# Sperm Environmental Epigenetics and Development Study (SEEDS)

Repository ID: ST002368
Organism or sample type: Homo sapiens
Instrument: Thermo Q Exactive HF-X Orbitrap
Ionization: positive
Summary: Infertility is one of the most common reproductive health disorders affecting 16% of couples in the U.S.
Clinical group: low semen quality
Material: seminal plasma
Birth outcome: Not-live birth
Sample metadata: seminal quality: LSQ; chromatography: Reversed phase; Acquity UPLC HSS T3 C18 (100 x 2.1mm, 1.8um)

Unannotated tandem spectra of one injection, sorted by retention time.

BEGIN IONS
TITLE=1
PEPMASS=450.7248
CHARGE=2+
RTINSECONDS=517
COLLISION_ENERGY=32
72.081 44
81.070 33
99.081 14
208.135 28
256.130 18
316.194 24
334.200 100
403.230 20
404.283 33
432.274 42
END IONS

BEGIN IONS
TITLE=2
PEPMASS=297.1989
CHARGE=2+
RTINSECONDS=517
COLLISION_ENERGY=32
84.045 18
130.050 31
265.022 8
279.174 9
281.050 22
283.030 19
299.062 100
300.061 6
336.253 6
419.328 15
END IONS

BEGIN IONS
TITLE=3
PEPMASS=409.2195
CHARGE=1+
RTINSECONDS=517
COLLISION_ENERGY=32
391.210 4
409.220 100
END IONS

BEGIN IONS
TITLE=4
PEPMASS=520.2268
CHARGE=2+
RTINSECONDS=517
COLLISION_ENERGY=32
84.080 4
86.096 5
100.075 6
110.071 6
129.102 5
405.190 13
498.232 100
498.734 38
501.265 5
502.273 12
END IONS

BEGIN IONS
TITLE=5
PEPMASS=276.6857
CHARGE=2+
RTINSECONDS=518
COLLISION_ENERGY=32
84.081 54
201.161 28
208.885 37
218.867 22
236.878 22
244.677 87
259.132 24
267.681 96
268.180 23
276.686 100
END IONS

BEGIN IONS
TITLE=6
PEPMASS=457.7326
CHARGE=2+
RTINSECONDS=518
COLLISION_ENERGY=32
116.034 36
158.045 21
263.201 8
299.201 10
300.204 21
317.211 12
318.214 16
422.258 10
439.241 8
440.265 100
END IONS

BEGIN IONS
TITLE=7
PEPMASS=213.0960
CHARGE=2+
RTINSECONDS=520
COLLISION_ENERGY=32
110.072 73
156.077 58
168.079 30
171.080 34
177.085 24
183.912 31
186.081 49
195.085 100
198.986 49
204.091 73
END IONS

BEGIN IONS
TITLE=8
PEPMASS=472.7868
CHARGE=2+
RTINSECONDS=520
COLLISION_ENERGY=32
84.081 9
86.097 21
101.071 11
129.102 41
187.144 100
215.139 33
242.186 11
243.135 9
375.224 8
730.437 16
END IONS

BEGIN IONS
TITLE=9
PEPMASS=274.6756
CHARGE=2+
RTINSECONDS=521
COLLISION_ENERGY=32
70.065 7
112.087 4
154.590 4
161.597 12
175.119 4
208.619 3
217.623 5
265.671 22
266.173 7
274.676 100
END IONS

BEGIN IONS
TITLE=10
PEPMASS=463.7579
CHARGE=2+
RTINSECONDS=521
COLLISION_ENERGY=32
74.060 9
84.081 15
203.102 14
231.097 11
334.240 19
418.296 100
419.304 20
446.284 10
454.750 9
696.420 18
END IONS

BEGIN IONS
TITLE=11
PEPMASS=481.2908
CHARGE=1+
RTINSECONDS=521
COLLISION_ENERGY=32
84.044 100
84.081 78
110.071 79
130.050 91
147.076 78
182.045 72
299.202 73
427.214 81
445.233 73
463.276 78
END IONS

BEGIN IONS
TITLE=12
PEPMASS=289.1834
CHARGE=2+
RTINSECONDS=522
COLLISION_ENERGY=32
87.055 29
210.139 18
218.652 39
219.150 20
227.657 100
228.158 24
236.662 23
250.660 20
417.312 19
463.318 28
END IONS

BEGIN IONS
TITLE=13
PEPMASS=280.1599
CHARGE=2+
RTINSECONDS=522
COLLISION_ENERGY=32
60.045 37
106.050 26
214.099 12
221.019 18
262.150 15
271.155 100
271.656 28
280.162 19
408.265 14
436.260 22
END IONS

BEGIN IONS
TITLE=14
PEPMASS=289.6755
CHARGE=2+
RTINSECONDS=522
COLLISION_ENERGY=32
87.055 31
210.139 18
218.652 40
219.149 22
227.657 100
228.158 30
236.662 22
250.660 20
417.311 21
463.317 27
END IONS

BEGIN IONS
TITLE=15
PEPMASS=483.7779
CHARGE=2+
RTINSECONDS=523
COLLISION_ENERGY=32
72.081 23
86.096 23
110.072 40
152.057 100
182.045 30
187.146 50
200.056 37
465.272 63
466.272 37
483.778 78
END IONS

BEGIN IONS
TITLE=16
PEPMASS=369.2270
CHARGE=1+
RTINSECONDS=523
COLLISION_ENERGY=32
81.070 52
84.044 39
86.096 100
93.069 42
95.086 49
109.102 51
110.071 71
131.086 45
147.117 96
194.781 46
END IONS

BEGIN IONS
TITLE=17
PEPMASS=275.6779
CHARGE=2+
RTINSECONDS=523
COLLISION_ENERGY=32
60.045 96
84.081 7
237.161 7
275.678 14
334.237 7
418.296 32
419.298 8
463.317 100
464.321 24
503.311 6
END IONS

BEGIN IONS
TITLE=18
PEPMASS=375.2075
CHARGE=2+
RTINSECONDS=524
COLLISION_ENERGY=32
70.065 8
71.049 2
112.087 5
175.118 3
185.095 2
262.130 2
304.162 2
366.204 3
375.209 100
593.312 3
END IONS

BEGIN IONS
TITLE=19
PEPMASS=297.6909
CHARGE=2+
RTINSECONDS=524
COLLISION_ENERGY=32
84.044 54
130.050 100
148.060 20
265.021 18
279.174 26
281.051 53
283.031 52
300.062 69
336.252 21
419.326 62
END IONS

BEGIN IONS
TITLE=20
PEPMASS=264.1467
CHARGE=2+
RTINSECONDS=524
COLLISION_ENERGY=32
110.072 26
156.077 11
164.077 8
199.097 10
232.138 28
241.144 21
246.139 10
255.142 100
255.643 31
264.147 89
END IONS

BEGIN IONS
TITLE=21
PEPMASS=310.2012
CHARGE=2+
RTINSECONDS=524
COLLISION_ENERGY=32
85.028 74
121.101 8
136.076 10
147.076 9
149.096 7
157.050 8
167.107 7
251.129 19
301.684 6
310.203 100
END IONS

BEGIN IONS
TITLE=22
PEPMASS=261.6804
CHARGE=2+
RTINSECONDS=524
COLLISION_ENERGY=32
84.081 73
129.103 18
147.115 10
229.672 22
252.674 56
253.177 13
261.681 100
347.270 12
375.264 15
393.278 16
END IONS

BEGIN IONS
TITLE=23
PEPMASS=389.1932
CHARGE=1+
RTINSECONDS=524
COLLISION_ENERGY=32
371.183 3
389.193 100
END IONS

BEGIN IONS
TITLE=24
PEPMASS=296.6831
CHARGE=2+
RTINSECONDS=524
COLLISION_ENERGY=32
84.045 6
213.128 5
265.020 7
267.001 4
279.172 8
281.051 24
283.030 22
287.680 4
296.685 8
299.062 100
END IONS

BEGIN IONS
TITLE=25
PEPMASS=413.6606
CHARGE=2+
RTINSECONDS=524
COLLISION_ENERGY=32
84.044 9
86.097 59
110.072 18
293.096 11
301.139 44
313.110 27
339.129 19
369.652 100
370.162 25
395.238 17
END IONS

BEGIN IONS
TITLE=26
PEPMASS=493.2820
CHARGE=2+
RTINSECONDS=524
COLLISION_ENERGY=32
84.045 27
84.081 49
86.096 62
110.072 52
129.102 59
204.134 27
462.290 25
471.287 100
471.787 37
624.843 20
END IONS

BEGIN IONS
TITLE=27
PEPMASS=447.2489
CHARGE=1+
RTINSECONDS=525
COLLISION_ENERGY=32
81.070 5
110.072 5
110.854 3
131.085 3
158.969 3
204.136 4
447.252 100
END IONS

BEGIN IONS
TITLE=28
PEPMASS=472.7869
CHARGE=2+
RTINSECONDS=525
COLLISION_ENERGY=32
84.045 8
84.080 7
130.050 100
172.060 11
372.154 8
428.288 20
454.279 66
455.282 15
463.282 7
463.788 6
END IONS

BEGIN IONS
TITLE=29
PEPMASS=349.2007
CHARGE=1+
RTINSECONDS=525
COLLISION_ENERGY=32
85.065 15
159.082 14
185.096 25
217.122 14
229.123 15
277.158 18
295.169 30
313.180 65
331.191 100
349.197 92
END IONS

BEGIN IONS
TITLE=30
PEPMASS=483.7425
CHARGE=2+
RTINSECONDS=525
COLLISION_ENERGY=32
84.045 6
86.096 63
102.055 6
120.081 11
132.102 34
152.057 100
245.186 4
420.270 5
439.262 16
466.264 26
END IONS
